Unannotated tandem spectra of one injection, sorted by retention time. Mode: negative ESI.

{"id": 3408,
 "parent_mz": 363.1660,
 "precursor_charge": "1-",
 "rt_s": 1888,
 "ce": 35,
 "peak_list": [[112.9250, 4], [143.0893, 4], [147.0841, 17], [161.0135, 19], [165.0103, 7], [178.9044, 4], [183.0499, 6], [201.1444, 100]]}

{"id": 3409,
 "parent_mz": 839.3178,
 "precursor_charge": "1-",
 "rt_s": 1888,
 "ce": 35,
 "peak_list": [[315.3177, 16], [323.3725, 10], [343.0648, 4], [352.9713, 6], [413.0306, 16], [419.0816, 9], [475.2451, 100], [509.0823, 10], [519.5266, 7], [535.9233, 9], [624.3436, 5], [643.5665, 11], [677.1359, 4], [809.6379, 10]]}

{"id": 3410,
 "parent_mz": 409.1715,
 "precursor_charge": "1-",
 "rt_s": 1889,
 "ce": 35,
 "peak_list": [[124.9073, 8], [143.0096, 11], [159.0414, 9], [160.8041, 16], [161.8859, 7], [229.8741, 5], [235.9665, 17], [238.2034, 6], [277.3331, 11], [294.1052, 12], [347.3053, 7], [350.1544, 17], [364.1994, 100], [364.8983, 16], [367.1033, 19], [373.9819, 17], [381.9829, 15], [392.0792, 76]]}

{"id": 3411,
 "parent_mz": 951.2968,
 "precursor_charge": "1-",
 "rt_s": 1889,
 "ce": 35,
 "peak_list": [[475.1962, 100]]}

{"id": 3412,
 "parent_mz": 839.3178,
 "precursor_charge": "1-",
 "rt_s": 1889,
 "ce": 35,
 "peak_list": [[315.2297, 5], [351.2334, 13], [390.1874, 14], [416.0311, 12], [475.1130, 17], [476.1693, 100], [495.4620, 7], [506.2296, 16], [540.2497, 7], [664.8728, 9], [676.3527, 33], [678.3942, 13], [693.0743, 7], [699.4324, 11], [707.4821, 7], [725.3871, 36], [798.1167, 18], [822.4059, 31], [823.7845, 10], [825.0223, 7]]}

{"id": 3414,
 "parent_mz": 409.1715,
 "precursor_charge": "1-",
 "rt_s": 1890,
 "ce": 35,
 "peak_list": [[277.0846, 5], [363.1899, 100]]}

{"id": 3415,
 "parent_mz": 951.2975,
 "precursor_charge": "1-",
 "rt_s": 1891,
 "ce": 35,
 "peak_list": [[475.2751, 100]]}

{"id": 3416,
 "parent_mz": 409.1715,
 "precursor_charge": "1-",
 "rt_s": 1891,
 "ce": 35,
 "peak_list": [[160.9080, 9], [168.9247, 7], [234.1113, 17], [241.2074, 5], [277.2187, 16], [278.1713, 35], [294.2276, 11], [322.8424, 8], [331.1698, 5], [336.4086, 8], [363.3413, 14], [364.2399, 100], [364.9332, 6], [367.4046, 7], [393.2764, 5]]}

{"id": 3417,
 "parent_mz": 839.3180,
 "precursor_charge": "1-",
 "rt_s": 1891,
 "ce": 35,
 "peak_list": [[363.9933, 16], [401.4239, 7], [416.1823, 7], [442.3397, 12], [475.3629, 41], [476.1149, 100], [497.3959, 16], [513.3295, 16], [522.0541, 16], [524.2692, 10], [541.0975, 41], [560.2318, 18], [567.2584, 15], [590.2287, 8], [618.6940, 8], [707.3860, 11], [708.3807, 11], [718.3709, 14], [796.2381, 55], [810.4399, 14], [821.7357, 23], [822.7161, 26]]}

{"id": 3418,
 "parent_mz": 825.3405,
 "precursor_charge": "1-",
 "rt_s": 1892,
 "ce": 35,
 "peak_list": [[237.1794, 9], [311.1155, 14], [315.0494, 22], [333.1941, 16], [337.3525, 45], [362.9276, 19], [387.1566, 18], [475.1775, 10], [495.2040, 100], [526.9958, 32], [662.8525, 28], [692.5919, 18], [700.9641, 20], [706.5018, 30], [720.4761, 15], [747.0596, 16], [763.0895, 30], [781.1003, 35], [807.1452, 16]]}

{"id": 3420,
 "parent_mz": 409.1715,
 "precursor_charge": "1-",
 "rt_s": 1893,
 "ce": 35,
 "peak_list": [[277.1763, 9], [363.1801, 100]]}

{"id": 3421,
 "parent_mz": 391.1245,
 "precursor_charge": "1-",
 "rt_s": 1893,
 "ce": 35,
 "peak_list": [[209.0365, 22], [213.9693, 75], [228.9920, 72], [300.9360, 18], [315.2117, 43], [319.2167, 20], [347.2105, 33], [373.3432, 100]]}

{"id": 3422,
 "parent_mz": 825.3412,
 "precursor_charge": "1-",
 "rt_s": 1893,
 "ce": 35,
 "peak_list": [[315.3916, 29], [330.1804, 14], [337.1773, 26], [348.8322, 21], [417.4032, 28], [428.8494, 21], [435.2310, 10], [442.1685, 12], [456.9631, 13], [460.8902, 12], [475.1711, 21], [476.9410, 8], [481.3049, 29], [495.2642, 100], [501.3627, 14], [554.6141, 8], [582.2921, 16], [693.3995, 8], [735.4799, 24], [763.4721, 8], [807.0723, 30], [808.4088, 14]]}

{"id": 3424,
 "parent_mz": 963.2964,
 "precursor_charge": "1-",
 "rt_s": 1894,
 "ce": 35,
 "peak_list": [[475.2472, 100], [486.2262, 5]]}

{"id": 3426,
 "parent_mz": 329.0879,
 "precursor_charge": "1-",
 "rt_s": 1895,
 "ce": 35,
 "peak_list": [[166.9977, 100]]}

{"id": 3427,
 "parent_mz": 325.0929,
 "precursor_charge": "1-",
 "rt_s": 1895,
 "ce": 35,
 "peak_list": [[119.0107, 9], [145.0467, 7], [163.0422, 100]]}

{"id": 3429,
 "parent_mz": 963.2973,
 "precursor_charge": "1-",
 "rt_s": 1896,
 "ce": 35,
 "peak_list": [[475.1920, 100], [486.9703, 4]]}

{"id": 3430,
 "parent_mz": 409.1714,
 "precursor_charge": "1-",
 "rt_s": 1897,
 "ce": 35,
 "peak_list": [[160.9885, 13], [235.1767, 5], [279.1709, 100], [293.1192, 4], [364.2932, 6], [393.2325, 5]]}

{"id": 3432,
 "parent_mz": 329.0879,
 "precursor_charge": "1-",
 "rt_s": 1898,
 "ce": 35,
 "peak_list": [[166.9756, 100]]}

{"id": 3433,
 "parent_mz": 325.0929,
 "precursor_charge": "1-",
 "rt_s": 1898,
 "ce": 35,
 "peak_list": [[119.0710, 8], [163.0129, 100]]}

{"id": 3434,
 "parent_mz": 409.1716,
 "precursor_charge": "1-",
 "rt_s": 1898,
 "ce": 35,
 "peak_list": [[161.0520, 11], [279.2106, 100], [364.2322, 7], [393.1190, 5]]}

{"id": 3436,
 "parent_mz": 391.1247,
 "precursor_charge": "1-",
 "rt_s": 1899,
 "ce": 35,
 "peak_list": [[127.9652, 9], [161.0999, 4], [183.1346, 5], [214.0726, 12], [229.0950, 100], [250.9583, 6], [259.0842, 12], [262.0890, 9], [267.0940, 12], [293.2161, 11], [300.8222, 14], [312.9905, 9], [333.3231, 14], [344.9870, 54], [347.1673, 23], [373.0187, 19]]}

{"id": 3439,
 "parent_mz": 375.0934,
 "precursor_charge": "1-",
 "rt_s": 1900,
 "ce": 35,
 "peak_list": [[170.1619, 13], [193.9503, 11], [194.8576, 19], [201.1422, 18], [213.1201, 63], [218.8199, 13], [253.1534, 29], [255.0956, 100], [272.3002, 25], [285.2325, 17], [295.2690, 27], [303.1801, 25], [315.2537, 24], [328.9330, 10], [331.2016, 32], [338.2277, 39], [344.6520, 84], [356.2664, 18], [357.4353, 98]]}

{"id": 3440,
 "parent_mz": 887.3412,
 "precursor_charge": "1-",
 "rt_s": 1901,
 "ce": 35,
 "peak_list": [[475.1921, 100], [799.2024, 6], [834.6789, 5]]}

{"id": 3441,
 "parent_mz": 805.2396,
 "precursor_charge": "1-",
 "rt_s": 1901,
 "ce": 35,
 "peak_list": [[314.8995, 77], [316.9573, 26], [324.9460, 22], [374.1174, 39], [431.2369, 25], [460.0859, 25], [475.1342, 29], [486.1915, 67], [513.5981, 31], [601.3457, 42], [624.5263, 18], [625.4755, 94], [629.4150, 14], [637.0941, 81], [642.2521, 59], [643.5314, 22], [686.1955, 22], [719.1994, 27], [761.3956, 100], [777.3463, 25], [786.0082, 17], [786.8871, 17]]}

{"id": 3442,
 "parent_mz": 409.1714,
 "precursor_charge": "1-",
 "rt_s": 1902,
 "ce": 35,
 "peak_list": [[161.0660, 13], [279.2592, 100]]}

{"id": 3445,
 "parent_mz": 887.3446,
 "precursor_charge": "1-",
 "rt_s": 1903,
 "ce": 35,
 "peak_list": [[411.1564, 8], [475.1952, 100], [513.1010, 5], [661.1011, 4]]}

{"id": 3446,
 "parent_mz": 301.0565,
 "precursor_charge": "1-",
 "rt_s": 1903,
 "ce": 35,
 "peak_list": [[125.0063, 15], [150.0697, 5], [168.0123, 100], [169.0340, 51], [257.1244, 7], [283.0667, 93]]}

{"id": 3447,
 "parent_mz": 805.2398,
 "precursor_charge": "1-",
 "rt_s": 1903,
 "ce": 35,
 "peak_list": [[316.3495, 34], [317.3241, 22], [343.2043, 40], [455.1718, 33], [475.2714, 38], [480.1663, 33], [529.1826, 60], [583.0451, 25], [608.8478, 85], [636.1439, 22], [639.4326, 43], [641.4025, 16], [643.0604, 63], [673.1245, 49], [689.5240, 28], [723.6618, 63], [745.4775, 34], [749.2513, 67], [773.5952, 16], [774.9166, 16], [788.5518, 36], [796.4839, 100]]}

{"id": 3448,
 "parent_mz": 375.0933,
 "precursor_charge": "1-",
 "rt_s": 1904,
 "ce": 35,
 "peak_list": [[128.0450, 18], [147.1283, 21], [161.0485, 14], [164.1460, 15], [169.1295, 25], [179.1223, 47], [194.9945, 21], [206.2180, 12], [212.9828, 17], [241.1050, 52], [251.2148, 42], [253.0132, 17], [257.0240, 52], [281.0046, 22], [315.2278, 52], [329.3032, 14], [331.2443, 53], [338.3982, 32], [343.9212, 44], [345.2812, 33], [357.2438, 100], [358.0829, 65]]}

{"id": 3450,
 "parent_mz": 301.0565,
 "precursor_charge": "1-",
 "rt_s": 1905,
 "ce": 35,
 "peak_list": [[124.9907, 11], [149.9013, 5], [167.1696, 12], [167.9966, 100], [168.9678, 48], [257.0894, 7], [283.1140, 89]]}

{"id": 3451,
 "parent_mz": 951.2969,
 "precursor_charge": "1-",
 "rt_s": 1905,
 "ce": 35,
 "peak_list": [[475.1306, 96], [476.2528, 100], [486.0164, 5], [540.0461, 20], [583.2512, 4], [821.3998, 5], [904.3391, 8], [917.2211, 9], [933.7088, 7]]}

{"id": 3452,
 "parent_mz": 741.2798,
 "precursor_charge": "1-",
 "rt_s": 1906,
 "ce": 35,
 "peak_list": [[323.2879, 5], [329.1256, 36], [411.2855, 100], [565.3048, 8], [696.2737, 23], [697.3907, 19]]}

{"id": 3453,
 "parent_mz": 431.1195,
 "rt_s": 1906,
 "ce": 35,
 "peak_list": [[137.0634, 34], [142.9812, 6], [157.0717, 18], [159.0148, 4], [161.1211, 7], [175.0733, 12], [199.0927, 4], [217.0326, 17], [222.1473, 7], [258.9871, 9], [277.1480, 52], [293.1132, 15], [299.1128, 7], [301.3296, 5], [319.1411, 32], [337.1415, 100], [343.1971, 5], [355.2383, 6], [369.1842, 6], [412.4201, 5], [413.2416, 16]]}

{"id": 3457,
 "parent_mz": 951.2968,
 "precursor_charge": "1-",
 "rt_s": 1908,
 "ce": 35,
 "peak_list": [[310.0606, 5], [360.8967, 17], [475.2980, 37], [476.2570, 100], [482.2084, 6], [498.3048, 7], [538.1395, 6], [626.1340, 22], [765.8912, 13], [841.9975, 11], [861.3034, 27], [862.5749, 10], [865.6719, 6], [916.3588, 9], [937.1946, 45]]}

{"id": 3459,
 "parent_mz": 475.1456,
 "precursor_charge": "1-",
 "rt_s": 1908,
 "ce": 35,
 "peak_list": [[157.0083, 9], [173.0896, 8], [174.0155, 6], [175.0697, 11], [176.0441, 5], [214.9441, 6], [293.2491, 5], [299.2316, 8], [300.2786, 9], [340.1944, 5], [370.1697, 6], [396.2513, 6], [414.2155, 10], [415.1633, 5], [416.2458, 30], [417.2556, 7], [440.1525, 9], [458.1639, 100], [459.2274, 34]]}

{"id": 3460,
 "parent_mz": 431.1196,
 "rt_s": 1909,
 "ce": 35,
 "peak_list": [[137.0233, 24], [141.0110, 6], [143.0493, 8], [154.9592, 7], [157.0388, 25], [160.8001, 8], [174.8189, 16], [181.0587, 7], [199.0323, 6], [217.0436, 27], [227.0033, 8], [259.0985, 10], [277.1147, 65], [293.0786, 16], [298.9490, 9], [301.0565, 9], [319.0139, 23], [337.1140, 100], [369.1164, 10], [371.1733, 6], [412.2119, 11], [413.2295, 24]]}

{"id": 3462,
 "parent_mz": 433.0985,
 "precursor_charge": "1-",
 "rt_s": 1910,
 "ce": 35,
 "peak_list": [[149.9803, 7], [167.0136, 5], [168.0764, 21], [169.0835, 6], [223.0487, 4], [239.1413, 9], [257.1432, 19], [283.1372, 9], [301.0783, 100], [389.2628, 8], [415.1319, 57]]}

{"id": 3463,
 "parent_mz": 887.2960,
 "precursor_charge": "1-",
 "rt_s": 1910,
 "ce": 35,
 "peak_list": [[411.1875, 12], [475.2903, 100]]}

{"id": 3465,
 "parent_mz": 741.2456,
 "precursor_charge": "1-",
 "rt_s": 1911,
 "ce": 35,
 "peak_list": [[329.1571, 35], [411.2640, 100], [696.3788, 14], [697.2791, 10]]}

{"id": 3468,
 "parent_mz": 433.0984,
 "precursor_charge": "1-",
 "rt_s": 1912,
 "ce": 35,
 "peak_list": [[149.9749, 7], [167.0953, 7], [167.9352, 26], [168.9615, 7], [179.0852, 5], [223.1207, 4], [239.0970, 11], [257.1857, 21], [283.0980, 10], [301.1375, 100], [389.1436, 7], [415.1231, 66]]}

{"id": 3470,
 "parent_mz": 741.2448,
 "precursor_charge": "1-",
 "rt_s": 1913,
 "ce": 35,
 "peak_list": [[329.1571, 61], [411.1680, 100], [666.6179, 4], [696.1863, 37], [697.2664, 15], [723.1637, 5]]}

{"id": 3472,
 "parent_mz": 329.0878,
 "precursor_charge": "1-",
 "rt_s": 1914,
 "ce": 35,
 "peak_list": [[149.9912, 19], [167.0229, 100], [168.0117, 92]]}

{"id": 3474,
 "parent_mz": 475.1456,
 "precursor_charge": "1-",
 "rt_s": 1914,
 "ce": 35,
 "peak_list": [[157.0511, 11], [173.0447, 21], [175.0818, 15], [191.0723, 6], [214.8914, 5], [299.1813, 13], [339.1433, 8], [357.1949, 10], [369.2448, 9], [395.2424, 7], [413.1982, 10], [415.1438, 42], [428.9866, 20], [431.1078, 7], [439.1104, 18], [457.1584, 100]]}

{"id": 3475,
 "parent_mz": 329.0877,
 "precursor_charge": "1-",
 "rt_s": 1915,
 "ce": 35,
 "peak_list": [[119.0503, 5], [122.9142, 7], [149.9711, 8], [167.0296, 100], [167.9709, 94], [210.1634, 6], [242.0455, 5], [312.0818, 14]]}

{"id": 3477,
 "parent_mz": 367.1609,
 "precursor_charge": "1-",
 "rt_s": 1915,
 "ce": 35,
 "peak_list": [[160.9207, 14], [235.1815, 100]]}

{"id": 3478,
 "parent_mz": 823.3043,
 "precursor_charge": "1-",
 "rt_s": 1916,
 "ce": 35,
 "peak_list": [[411.1276, 100], [493.3259, 6], [804.9988, 4]]}

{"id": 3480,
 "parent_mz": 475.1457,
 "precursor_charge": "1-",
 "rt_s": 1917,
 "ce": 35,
 "peak_list": [[156.8289, 13], [173.0804, 12], [174.9933, 12], [215.0037, 7], [299.0892, 14], [339.1638, 7], [357.1364, 5], [369.2541, 5], [413.1277, 14], [415.0655, 41], [428.3887, 5], [430.2241, 5], [439.0921, 8], [457.1995, 100]]}

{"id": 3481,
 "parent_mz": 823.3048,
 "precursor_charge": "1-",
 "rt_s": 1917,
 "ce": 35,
 "peak_list": [[411.2205, 100], [493.2340, 6], [691.2437, 9]]}

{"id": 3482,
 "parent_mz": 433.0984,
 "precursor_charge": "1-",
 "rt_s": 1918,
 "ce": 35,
 "peak_list": [[150.0102, 6], [167.9735, 26], [169.0779, 10], [179.0226, 5], [222.9997, 5], [239.0794, 13], [257.0918, 18], [258.1452, 6], [283.0793, 11], [301.0925, 100], [302.0839, 30], [389.2260, 7], [415.1328, 60], [416.1750, 31]]}

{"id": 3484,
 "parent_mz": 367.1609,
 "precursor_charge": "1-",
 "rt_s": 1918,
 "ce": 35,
 "peak_list": [[161.0774, 17], [235.2117, 100]]}

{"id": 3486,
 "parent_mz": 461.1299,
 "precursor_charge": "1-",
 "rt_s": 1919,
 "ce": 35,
 "peak_list": [[193.0265, 18], [337.1279, 71], [355.0972, 100]]}

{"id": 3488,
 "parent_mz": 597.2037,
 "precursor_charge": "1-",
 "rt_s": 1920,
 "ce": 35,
 "peak_list": [[553.2576, 100]]}

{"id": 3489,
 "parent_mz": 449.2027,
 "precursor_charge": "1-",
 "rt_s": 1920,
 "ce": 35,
 "peak_list": [[258.8870, 4], [269.2132, 7], [287.1526, 15], [314.9776, 5], [341.2385, 17], [345.1118, 10], [367.0336, 4], [385.1498, 38], [403.0365, 100], [431.0813, 7]]}

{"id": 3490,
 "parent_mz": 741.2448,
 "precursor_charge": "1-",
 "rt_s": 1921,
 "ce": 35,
 "peak_list": [[279.1307, 20], [302.9720, 33], [329.2820, 36], [411.3091, 90], [412.1751, 100], [427.1291, 21], [444.3522, 15], [499.1577, 29], [529.3456, 39], [566.2070, 12], [606.1627, 10], [608.2342, 13], [611.3391, 13], [619.2631, 35], [621.2880, 35], [674.8933, 11], [676.0953, 11], [696.3038, 15], [697.2930, 29], [698.3566, 11], [723.5200, 30], [724.4703, 15]]}

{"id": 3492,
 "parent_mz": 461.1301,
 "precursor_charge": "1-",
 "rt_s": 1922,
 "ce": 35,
 "peak_list": [[193.0911, 20], [337.1031, 67], [355.1194, 100]]}

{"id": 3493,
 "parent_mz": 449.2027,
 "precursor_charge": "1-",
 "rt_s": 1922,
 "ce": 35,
 "peak_list": [[259.1048, 4], [269.0644, 6], [287.1209, 18], [341.1556, 9], [345.1720, 9], [384.9869, 27], [403.1015, 100], [431.2472, 5]]}

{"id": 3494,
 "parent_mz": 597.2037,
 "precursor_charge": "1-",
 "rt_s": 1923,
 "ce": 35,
 "peak_list": [[553.2025, 100]]}

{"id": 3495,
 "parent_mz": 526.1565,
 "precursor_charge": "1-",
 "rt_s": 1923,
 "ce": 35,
 "peak_list": [[184.1303, 7], [390.2627, 12], [408.2483, 100], [479.3218, 6], [481.0987, 11], [508.2755, 6]]}

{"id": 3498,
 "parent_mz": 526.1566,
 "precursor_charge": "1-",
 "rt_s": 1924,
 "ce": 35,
 "peak_list": [[175.0227, 8], [184.1370, 14], [226.0954, 6], [390.2050, 15], [408.0876, 100], [466.3524, 9], [479.4768, 16], [481.4014, 6], [507.3325, 5], [508.2529, 4]]}

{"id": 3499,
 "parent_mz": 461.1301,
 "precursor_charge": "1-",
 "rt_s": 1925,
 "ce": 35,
 "peak_list": [[193.0895, 20], [194.1406, 10], [337.0651, 52], [338.1869, 61], [355.1079, 79], [356.1133, 100]]}

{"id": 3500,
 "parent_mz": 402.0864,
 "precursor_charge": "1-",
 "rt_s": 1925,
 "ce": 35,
 "peak_list": [[151.9901, 100], [248.9828, 22]]}

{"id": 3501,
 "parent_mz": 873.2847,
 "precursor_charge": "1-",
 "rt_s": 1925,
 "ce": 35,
 "peak_list": [[363.1745, 13], [381.3840, 23], [405.3422, 38], [411.2817, 59], [521.1221, 10], [523.1721, 12], [548.3002, 15], [586.3652, 25], [602.3942, 13], [617.6609, 16], [637.1538, 16], [641.3700, 16], [675.2142, 15], [693.3649, 11], [765.3437, 26], [811.2178, 25], [813.0749, 74], [829.4034, 100], [855.1843, 13]]}

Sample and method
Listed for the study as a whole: Petroselinum crispum, blank sample
Mass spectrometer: LTQ-FT (Thermo Fisher Scientific)
Sample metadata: tissue: shoot; treatment: greenhouse grown, 34S labeled; cultivar: Paramount
Dataset: LC-MS analysis of parsley
Accession: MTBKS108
